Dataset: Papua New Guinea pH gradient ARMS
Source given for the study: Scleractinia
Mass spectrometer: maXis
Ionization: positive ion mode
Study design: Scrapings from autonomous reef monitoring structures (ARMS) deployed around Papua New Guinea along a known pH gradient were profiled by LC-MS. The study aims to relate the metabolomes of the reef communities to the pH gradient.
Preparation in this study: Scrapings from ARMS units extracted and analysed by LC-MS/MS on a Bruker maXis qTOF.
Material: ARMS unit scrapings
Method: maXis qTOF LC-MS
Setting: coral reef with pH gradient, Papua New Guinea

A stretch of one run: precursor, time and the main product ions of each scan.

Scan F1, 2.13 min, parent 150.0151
88.964 / 29
91.053 / 27
104.009 / 53
106.002 / 17
116.933 / 16
122.100 / 19
126.993 / 22
128.018 / 26
134.093 / 40
135.103 / 100
135.120 / 22
135.925 / 10
136.102 / 19

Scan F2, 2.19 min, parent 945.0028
451.848 / 34
552.947 / 11
770.694 / 19
942.381 / 39
944.994 / 100

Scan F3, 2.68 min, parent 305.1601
133.063 / 52
135.082 / 98
156.928 / 97
161.094 / 78
180.008 / 100
198.916 / 67
204.904 / 58
207.057 / 79
213.900 / 84
215.916 / 85
227.885 / 79
231.881 / 58
235.150 / 30
245.897 / 78
248.177 / 85

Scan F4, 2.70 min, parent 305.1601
124.006 / 100
131.001 / 83
154.960 / 32
170.940 / 73
196.918 / 88
209.885 / 88
226.012 / 58
246.949 / 48
256.937 / 78
263.916 / 92
277.149 / 52

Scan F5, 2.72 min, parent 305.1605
119.000 / 7
144.079 / 8
158.997 / 10
160.902 / 9
162.908 / 11
162.936 / 7
163.030 / 6
172.027 / 9
173.017 / 8
174.897 / 9
181.013 / 10
197.049 / 8
228.969 / 9
229.044 / 5
245.950 / 6
261.120 / 10
263.903 / 7
273.810 / 10
280.899 / 7
280.939 / 5
302.146 / 5
305.157 / 100

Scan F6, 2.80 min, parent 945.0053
145.034 / 100
326.178 / 79
510.594 / 59
627.879 / 65
679.790 / 79
682.777 / 68
715.852 / 70
776.836 / 75
777.829 / 75
792.310 / 59
822.775 / 65
841.640 / 25
860.964 / 67
944.993 / 94

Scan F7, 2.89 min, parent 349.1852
101.948 / 16
142.018 / 16
146.994 / 16
157.913 / 23
166.011 / 16
181.085 / 12
218.897 / 21
222.902 / 12
231.051 / 24
248.890 / 17
256.921 / 13
267.165 / 15
281.029 / 15
339.000 / 9
346.234 / 16
347.172 / 16
349.182 / 100

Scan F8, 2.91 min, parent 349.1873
110.069 / 7
127.085 / 5
156.943 / 5
172.954 / 3
177.785 / 2
192.936 / 7
224.966 / 4
229.074 / 6
234.900 / 6
241.909 / 4
274.930 / 5
281.179 / 6
291.025 / 5
306.214 / 5
314.192 / 5
323.216 / 2
341.228 / 5
349.184 / 100

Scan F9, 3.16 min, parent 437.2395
188.922 / 6
205.905 / 14
223.089 / 11
225.041 / 8
240.916 / 8
248.955 / 7
250.924 / 8
259.092 / 13
268.171 / 9
272.859 / 12
286.914 / 8
291.912 / 5
309.199 / 11
311.109 / 11
323.037 / 9
325.201 / 10
331.211 / 10
433.908 / 6
437.236 / 100

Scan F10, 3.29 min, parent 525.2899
155.990 / 18
204.932 / 15
237.080 / 14
239.082 / 14
240.129 / 18
256.845 / 12
259.948 / 15
308.136 / 11
308.220 / 5
348.393 / 12
355.183 / 14
361.955 / 13
372.937 / 5
374.865 / 15
382.043 / 10
388.999 / 11
404.854 / 9
428.845 / 15
430.429 / 14
525.286 / 100

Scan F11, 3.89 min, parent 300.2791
101.954 / 40
107.083 / 55
117.997 / 42
120.053 / 47
123.079 / 51
140.144 / 100
151.073 / 44
165.976 / 70
170.062 / 47
192.942 / 40
197.094 / 44
197.914 / 39
198.948 / 45
209.156 / 51
210.156 / 41
213.958 / 74
216.144 / 42
235.159 / 48
240.089 / 61
242.969 / 45
249.735 / 43
257.072 / 46
263.729 / 58
264.732 / 45
265.004 / 49
271.087 / 47
283.080 / 59
291.222 / 51

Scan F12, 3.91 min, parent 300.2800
103.076 / 17
105.957 / 16
124.119 / 13
140.144 / 100
141.150 / 16
155.109 / 18
157.018 / 16
163.961 / 15
171.036 / 13
174.137 / 16
179.960 / 17
186.919 / 13
188.914 / 15
210.147 / 16
215.101 / 18
235.089 / 15
235.164 / 53
236.143 / 17
238.944 / 13
254.938 / 16
257.245 / 17
263.735 / 43
264.221 / 14
275.218 / 18
276.199 / 13
288.931 / 16
290.957 / 16
294.912 / 14

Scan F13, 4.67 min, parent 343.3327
95.089 / 21
105.066 / 22
117.995 / 19
126.105 / 20
126.123 / 26
128.986 / 27
151.074 / 30
176.929 / 27
178.952 / 21
188.056 / 18
193.039 / 23
201.127 / 27
242.913 / 30
244.102 / 22
245.070 / 25
245.108 / 24
252.070 / 32
252.268 / 100
253.073 / 19
253.270 / 24
269.291 / 29
281.116 / 31
290.126 / 18
298.288 / 18
298.886 / 19
301.124 / 27
308.049 / 22
326.318 / 24

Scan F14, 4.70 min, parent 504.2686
123.081 / 8
227.148 / 6
239.932 / 4
258.193 / 10
318.880 / 4
332.927 / 6
343.187 / 5
361.112 / 7
361.146 / 5
382.912 / 6
390.331 / 8
407.249 / 9
419.109 / 7
424.070 / 5
452.261 / 5
463.529 / 5
470.246 / 5
484.192 / 5
486.257 / 7
486.564 / 4
487.251 / 5
488.251 / 8
489.294 / 5
489.400 / 6
492.279 / 5
496.279 / 6
502.466 / 11
504.262 / 100

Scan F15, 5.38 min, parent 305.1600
90.977 / 7
150.104 / 6
171.026 / 6
206.091 / 5
222.903 / 6
225.047 / 7
225.143 / 4
227.052 / 5
227.169 / 9
232.923 / 7
245.233 / 2
248.166 / 5
249.056 / 7
249.141 / 5
261.215 / 3
262.929 / 6
283.056 / 2
287.280 / 5
303.150 / 8
305.159 / 100

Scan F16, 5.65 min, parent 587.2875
158.962 / 9
173.078 / 81
174.084 / 16
260.941 / 12
271.927 / 12
322.880 / 8
332.082 / 11
335.930 / 8
340.266 / 10
371.391 / 6
390.182 / 5
400.203 / 8
413.033 / 8
435.366 / 7
436.804 / 9
437.193 / 100
437.294 / 10
437.798 / 6
437.961 / 9
438.123 / 5
438.198 / 46
439.854 / 5
440.192 / 11
440.761 / 6
521.126 / 8
532.844 / 11
570.306 / 10
584.176 / 8

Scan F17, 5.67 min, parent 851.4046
158.967 / 8
170.085 / 7
192.940 / 6
226.956 / 8
293.138 / 5
294.940 / 12
297.131 / 6
301.290 / 7
379.919 / 7
432.915 / 5
435.220 / 7
437.195 / 100
437.823 / 4
438.200 / 33
439.193 / 10
440.191 / 4
440.354 / 4
455.207 / 5
523.892 / 5
546.115 / 6
634.821 / 4
636.788 / 5
715.783 / 4
743.065 / 4
755.907 / 4
788.959 / 4
808.005 / 4
808.017 / 4

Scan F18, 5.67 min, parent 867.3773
107.962 / 13
174.937 / 10
200.963 / 13
226.968 / 12
280.123 / 9
288.921 / 8
311.914 / 8
437.190 / 11
440.217 / 8
453.019 / 11
453.164 / 100
453.247 / 10
454.013 / 12
454.167 / 23
454.324 / 11
455.171 / 30
456.363 / 14
469.042 / 8
487.003 / 7
528.869 / 11
531.894 / 13
574.796 / 10
628.743 / 11
675.802 / 10
713.740 / 14
730.065 / 8
772.826 / 8
789.770 / 10

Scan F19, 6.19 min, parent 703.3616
176.985 / 12
226.956 / 14
236.927 / 11
262.193 / 13
262.931 / 8
278.905 / 12
288.914 / 16
289.141 / 12
301.065 / 13
341.931 / 8
351.902 / 14
367.070 / 14
368.921 / 24
407.815 / 9
437.191 / 100
437.257 / 12
438.203 / 23
439.181 / 8
440.814 / 8
460.876 / 8
477.171 / 12
480.808 / 8
491.877 / 11
521.276 / 12
543.258 / 12
618.332 / 9
640.414 / 10
701.384 / 9

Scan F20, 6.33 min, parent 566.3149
104.108 / 100
158.962 / 21
226.952 / 19
236.994 / 16
278.031 / 20
286.032 / 14
288.037 / 25
301.182 / 17
313.067 / 16
321.957 / 19
336.907 / 18
338.989 / 16
339.143 / 16
347.988 / 18
348.880 / 18
350.771 / 21
403.681 / 17
405.205 / 19
417.208 / 17
453.225 / 41
454.222 / 17
461.228 / 50
463.265 / 17
475.242 / 17
485.194 / 15
494.359 / 17
507.225 / 15
566.314 / 34

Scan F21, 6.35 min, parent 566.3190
104.107 / 100
105.111 / 10
162.948 / 43
180.958 / 19
184.076 / 17
195.176 / 12
198.966 / 14
210.958 / 11
216.984 / 12
226.948 / 14
292.943 / 10
301.306 / 10
319.025 / 11
328.890 / 10
374.168 / 10
423.221 / 27
430.883 / 10
433.294 / 10
435.218 / 14
445.252 / 14
461.229 / 52
464.357 / 22
479.254 / 14
490.760 / 11
507.240 / 24
517.274 / 11
523.276 / 10
566.315 / 53

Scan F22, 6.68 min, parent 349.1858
142.061 / 12
190.947 / 8
193.131 / 25
208.955 / 10
220.934 / 5
223.926 / 21
232.819 / 9
265.127 / 9
276.912 / 7
281.113 / 13
322.909 / 7
349.184 / 100

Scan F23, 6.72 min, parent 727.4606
158.967 / 16
209.122 / 16
220.943 / 13
251.127 / 12
262.938 / 13
285.959 / 12
288.908 / 14
294.930 / 12
301.995 / 17
307.146 / 11
335.143 / 13
358.161 / 12
373.904 / 9
404.911 / 14
440.898 / 9
454.851 / 13
475.882 / 7
480.059 / 10
484.867 / 9
524.230 / 18
546.837 / 14
596.220 / 19
639.393 / 9
687.451 / 12
692.868 / 12
715.854 / 9
725.438 / 13
727.455 / 100

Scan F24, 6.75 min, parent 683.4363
104.993 / 8
134.090 / 8
158.965 / 13
249.141 / 8
262.922 / 8
282.928 / 13
357.928 / 8
371.173 / 8
375.252 / 10
397.866 / 10
416.231 / 9
434.905 / 12
447.904 / 12
460.873 / 7
465.675 / 7
483.891 / 10
486.868 / 7
487.294 / 9
525.288 / 8
539.278 / 16
545.414 / 12
549.353 / 14
581.890 / 9
589.263 / 7
607.921 / 9
646.751 / 8
679.237 / 9
683.435 / 100

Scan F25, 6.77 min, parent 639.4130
197.976 / 11
199.128 / 13
226.947 / 10
237.135 / 9
270.308 / 14
293.182 / 10
299.035 / 9
304.994 / 12
305.947 / 10
330.911 / 17
361.218 / 14
364.238 / 10
370.908 / 11
383.243 / 8
417.831 / 9
437.756 / 11
449.058 / 11
471.852 / 9
495.007 / 8
507.832 / 10
512.354 / 9
523.236 / 9
551.172 / 9
564.919 / 10
569.265 / 8
590.078 / 9
601.328 / 8
639.407 / 100

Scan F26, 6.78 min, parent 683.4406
106.949 / 64
158.965 / 94
175.967 / 83
226.950 / 75
243.941 / 100
265.173 / 80
302.143 / 73
327.967 / 53
336.123 / 50
349.003 / 89
360.866 / 91
367.238 / 73
372.181 / 59
373.200 / 72
379.233 / 56
402.236 / 64
407.273 / 80
408.841 / 64
411.125 / 73
425.904 / 84
443.035 / 61
451.888 / 70
474.853 / 70
487.816 / 63
528.841 / 50
546.366 / 59
556.836 / 50
680.357 / 83

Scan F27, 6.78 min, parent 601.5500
192.942 / 9
194.116 / 11
195.099 / 10
226.953 / 14
239.175 / 9
242.200 / 13
262.920 / 9
268.289 / 11
283.192 / 10
290.208 / 11
319.677 / 11
332.238 / 100
333.244 / 37
333.298 / 12
334.236 / 47
335.239 / 17
335.904 / 10
336.130 / 9
337.138 / 11
363.923 / 13
382.982 / 10
391.248 / 10
392.871 / 12
487.873 / 11
509.363 / 10
520.871 / 11
528.997 / 12
543.309 / 9

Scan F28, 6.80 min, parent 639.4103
220.940 / 8
226.947 / 7
263.202 / 7
291.168 / 7
293.144 / 8
301.123 / 5
302.894 / 10
361.195 / 7
361.236 / 11
365.120 / 10
366.879 / 7
381.266 / 5
392.859 / 7
394.874 / 7
434.863 / 10
438.172 / 5
454.858 / 7
475.260 / 5
475.321 / 7
506.828 / 6
521.175 / 7
530.742 / 6
537.226 / 9
548.335 / 7
561.400 / 8
562.405 / 7
580.343 / 5
639.403 / 100

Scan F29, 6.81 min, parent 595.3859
169.080 / 7
177.783 / 12
236.926 / 13
305.849 / 8
305.898 / 8
317.095 / 9
317.177 / 9
336.879 / 14
340.163 / 9
346.950 / 9
375.109 / 8
375.205 / 8
377.909 / 7
378.989 / 9
381.181 / 9
389.875 / 8
391.023 / 10
406.265 / 9
409.892 / 7
459.117 / 12
460.859 / 9
502.772 / 11
518.381 / 8
545.845 / 8
592.861 / 10
593.385 / 8
593.443 / 8
595.382 / 100

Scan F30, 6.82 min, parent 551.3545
115.957 / 4
158.970 / 8
174.994 / 9
184.075 / 22
245.142 / 9
262.930 / 8
263.135 / 6
267.944 / 5
288.924 / 5
304.893 / 4
312.223 / 4
319.229 / 6
330.893 / 5
331.110 / 7
341.313 / 6
351.973 / 8
366.887 / 8
395.974 / 9
396.866 / 5
425.222 / 7
425.867 / 6
435.274 / 4
443.002 / 4
451.254 / 8
474.359 / 5
476.263 / 8
481.258 / 7
551.357 / 100

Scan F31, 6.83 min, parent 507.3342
104.107 / 80
105.113 / 11
135.006 / 9
142.061 / 13
153.051 / 8
166.060 / 14
168.078 / 10
169.077 / 9
184.072 / 30
221.120 / 12
236.924 / 10
261.137 / 12
300.916 / 8
301.165 / 8
304.848 / 12
304.921 / 8
315.149 / 9
321.212 / 8
344.837 / 8
373.153 / 8
373.238 / 8
391.256 / 9
412.010 / 8
445.266 / 10
462.308 / 9
491.392 / 8
492.305 / 10
507.329 / 100

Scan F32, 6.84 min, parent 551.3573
135.055 / 6
184.074 / 24
185.076 / 12
214.915 / 6
217.076 / 6
226.952 / 7
262.928 / 7
280.163 / 6
286.319 / 10
288.914 / 7
310.170 / 6
331.172 / 7
337.876 / 7
352.362 / 9
361.286 / 5
369.339 / 6
396.204 / 6
405.296 / 5
419.167 / 4
432.129 / 5
465.257 / 7
477.329 / 9
481.302 / 6
490.290 / 4
548.858 / 5
549.222 / 8
549.380 / 6
551.358 / 100

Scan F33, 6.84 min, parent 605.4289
157.021 / 12
177.086 / 10
184.079 / 10
195.937 / 9
200.952 / 11
216.918 / 14
249.144 / 12
262.920 / 16
268.942 / 13
284.873 / 10
298.897 / 8
316.157 / 11
330.904 / 12
332.234 / 12
334.240 / 11
335.259 / 10
349.253 / 11
361.233 / 9
372.167 / 14
401.223 / 12
421.885 / 13
463.898 / 12
464.850 / 9
476.868 / 8
492.831 / 11
537.208 / 9
547.404 / 11
605.426 / 100

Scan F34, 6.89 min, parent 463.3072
127.034 / 8
135.119 / 9
156.074 / 6
172.063 / 8
221.004 / 8
223.997 / 5
226.961 / 7
226.991 / 8
241.114 / 10
258.909 / 9
270.222 / 9
302.956 / 11
325.201 / 7
337.163 / 7
373.160 / 8
385.185 / 6
390.248 / 8
405.186 / 7
405.290 / 9
411.181 / 10
417.260 / 8
419.194 / 10
420.184 / 9
432.069 / 6
433.195 / 6
460.178 / 6
461.362 / 7
463.301 / 100

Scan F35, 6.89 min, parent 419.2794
112.049 / 98
126.062 / 75
143.013 / 49
146.977 / 78
149.020 / 100
158.967 / 68
171.922 / 85
177.136 / 51
178.912 / 75
219.097 / 85
240.910 / 54
263.056 / 86
275.108 / 75
285.083 / 68
287.204 / 75
291.215 / 25
293.144 / 91
316.871 / 89
317.140 / 85
319.178 / 57
333.155 / 66
355.040 / 94
358.306 / 69
373.268 / 66
378.113 / 29
417.240 / 62

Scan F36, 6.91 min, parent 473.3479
123.112 / 9
134.103 / 7
173.078 / 8
199.103 / 6
217.040 / 3
217.067 / 8
237.110 / 8
242.932 / 6
267.110 / 3
270.857 / 6
294.820 / 6
331.219 / 7
334.883 / 6
389.156 / 3
402.247 / 9
417.294 / 6
422.919 / 5
471.260 / 4
471.791 / 4
473.343 / 100

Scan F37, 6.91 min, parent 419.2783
107.968 / 9
111.046 / 17
112.047 / 16
129.106 / 17
142.056 / 20
150.135 / 18
155.074 / 14
171.065 / 13
193.103 / 17
208.110 / 16
235.129 / 15
240.880 / 10
245.186 / 16
291.141 / 10
291.226 / 15
293.318 / 6
322.147 / 14
333.163 / 13
334.188 / 13
341.886 / 10
371.226 / 16
403.290 / 7
419.276 / 100

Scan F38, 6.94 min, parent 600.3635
104.109 / 24
226.947 / 8
241.272 / 9
243.931 / 7
262.918 / 8
298.976 / 8
299.020 / 8
328.894 / 9
331.220 / 8
332.230 / 13
333.275 / 9
391.149 / 7
394.889 / 8
445.833 / 9
466.313 / 8
468.197 / 10
473.301 / 100
474.299 / 17
480.162 / 8
485.309 / 10
492.265 / 8
513.083 / 12
517.388 / 10
531.393 / 15
532.377 / 31
533.371 / 21
544.371 / 9
597.376 / 11

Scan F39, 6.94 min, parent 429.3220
127.072 / 11
158.962 / 9
181.123 / 11
208.940 / 8
221.967 / 8
226.941 / 10
251.073 / 4
261.130 / 7
261.249 / 8
282.312 / 6
286.905 / 9
305.223 / 4
311.301 / 8
317.024 / 10
333.312 / 4
339.213 / 11
357.238 / 6
378.868 / 11
429.319 / 100

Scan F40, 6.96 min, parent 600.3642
104.105 / 29
109.073 / 16
135.001 / 14
142.122 / 13
200.943 / 15
220.939 / 17
226.949 / 15
234.010 / 13
234.994 / 13
262.927 / 12
342.898 / 13
358.890 / 16
364.845 / 16
386.189 / 15
416.850 / 16
433.124 / 13
451.247 / 13
471.557 / 13
473.298 / 100
474.303 / 16
488.844 / 20
498.065 / 11
526.773 / 11
532.361 / 19
532.948 / 13
533.347 / 14
533.363 / 11
533.374 / 25

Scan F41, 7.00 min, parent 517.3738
107.046 / 10
158.962 / 8
175.970 / 8
226.971 / 6
232.931 / 8
256.141 / 10
280.933 / 4
285.141 / 11
286.888 / 6
298.897 / 9
299.055 / 10
319.179 / 8
333.254 / 6
345.206 / 4
405.211 / 8
415.134 / 9
419.362 / 8
423.836 / 5
430.524 / 3
442.394 / 6
459.292 / 5
460.312 / 8
465.235 / 7
499.204 / 4
509.681 / 3
517.372 / 100

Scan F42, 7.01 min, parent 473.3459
135.001 / 5
206.929 / 4
225.217 / 3
238.916 / 3
247.939 / 5
259.913 / 8
275.885 / 8
288.799 / 4
293.175 / 4
331.193 / 3
331.230 / 5
341.225 / 5
354.898 / 3
371.184 / 4
380.711 / 4
384.869 / 6
407.180 / 4
412.199 / 4
436.520 / 2
442.298 / 7
471.269 / 5
471.311 / 4
473.344 / 100

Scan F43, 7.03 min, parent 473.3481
97.069 / 8
113.099 / 6
133.995 / 5
136.930 / 9
149.001 / 9
188.919 / 7
191.026 / 8
200.062 / 6
203.979 / 7
253.064 / 6
263.128 / 7
264.900 / 5
267.134 / 5
268.023 / 7
287.087 / 5
331.158 / 6
337.153 / 5
339.210 / 6
340.204 / 10
358.251 / 7
361.237 / 5
391.154 / 7
399.308 / 5
417.294 / 5
418.902 / 6
471.276 / 5
471.313 / 4
473.343 / 100

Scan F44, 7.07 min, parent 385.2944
99.085 / 13
133.100 / 12
145.072 / 12
179.139 / 10
199.980 / 13
205.035 / 9
250.928 / 10
268.971 / 14
310.316 / 10
324.325 / 10
341.927 / 8
378.965 / 10
385.295 / 100

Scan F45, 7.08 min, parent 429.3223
90.973 / 14
128.918 / 16
140.035 / 12
158.964 / 8
163.070 / 15
183.043 / 15
194.929 / 12
229.041 / 15
231.003 / 16
254.280 / 8
287.114 / 8
302.929 / 15
311.302 / 10
312.297 / 14
313.184 / 11
317.052 / 13
320.848 / 12
331.189 / 4
412.292 / 10
427.279 / 12
429.317 / 100

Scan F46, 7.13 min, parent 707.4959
167.005 / 16
184.082 / 12
226.954 / 16
294.936 / 12
326.901 / 15
333.203 / 14
353.008 / 9
369.931 / 10
389.153 / 15
393.203 / 10
401.219 / 18
434.887 / 11
439.953 / 7
466.873 / 9
476.933 / 15
494.237 / 15
495.282 / 9
502.853 / 10
507.137 / 10
513.760 / 9
550.804 / 11
617.105 / 13
625.314 / 9
664.227 / 12
700.205 / 13
703.658 / 9
705.433 / 10
707.497 / 100

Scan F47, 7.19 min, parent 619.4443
158.962 / 9
169.026 / 8
171.091 / 6
185.239 / 6
242.139 / 8
258.126 / 8
262.932 / 7
267.095 / 5
277.170 / 9
288.908 / 6
289.159 / 5
290.941 / 7
327.863 / 6
328.880 / 8
330.944 / 6
331.912 / 7
347.904 / 8
363.245 / 5
391.292 / 5
405.164 / 6
435.831 / 11
463.363 / 9
489.335 / 9
543.283 / 10
560.765 / 7
604.138 / 5
617.408 / 7
619.442 / 100

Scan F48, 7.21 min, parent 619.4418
140.066 / 14
158.965 / 14
163.069 / 13
200.941 / 14
232.106 / 14
243.938 / 14
249.163 / 17
261.173 / 17
265.108 / 14
288.925 / 18
291.165 / 17
292.195 / 12
314.204 / 16
322.280 / 17
340.347 / 18
349.131 / 15
377.217 / 12
395.354 / 12
421.889 / 14
424.858 / 12
431.856 / 13
446.890 / 16
452.300 / 14
517.078 / 16
545.293 / 14
612.237 / 20
617.418 / 13
619.437 / 100

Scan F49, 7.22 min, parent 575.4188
104.106 / 5
115.963 / 6
128.957 / 6
146.990 / 7
158.960 / 6
200.961 / 5
223.971 / 5
226.950 / 6
233.001 / 3
235.912 / 4
265.154 / 4
277.140 / 6
288.918 / 5
301.933 / 6
304.911 / 10
307.184 / 8
312.889 / 4
323.153 / 7
364.376 / 6
369.224 / 6
370.334 / 7
404.411 / 5
481.866 / 5
513.405 / 4
515.337 / 4
533.144 / 4
572.281 / 5
575.415 / 100

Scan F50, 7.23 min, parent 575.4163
129.985 / 4
146.987 / 5
184.074 / 4
199.072 / 4
220.944 / 4
226.968 / 7
234.047 / 4
236.933 / 4
238.969 / 4
244.974 / 4
262.928 / 4
288.948 / 3
304.907 / 4
320.891 / 4
323.915 / 5
343.161 / 5
369.338 / 5
374.905 / 4
387.134 / 3
392.864 / 5
444.822 / 4
460.833 / 6
460.863 / 4
506.286 / 4
515.316 / 4
533.488 / 5
573.432 / 5
575.410 / 100

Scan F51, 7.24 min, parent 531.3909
158.957 / 9
194.927 / 6
221.941 / 8
224.943 / 13
262.932 / 8
265.137 / 11
275.152 / 7
288.925 / 7
299.134 / 9
307.920 / 8
309.697 / 8
309.879 / 7
319.190 / 8
326.905 / 7
330.897 / 8
349.186 / 8
360.885 / 8
393.156 / 7
414.826 / 11
460.355 / 9
473.279 / 9
473.305 / 12
499.285 / 13
503.782 / 12
514.406 / 7
525.360 / 6
529.134 / 10
531.391 / 100
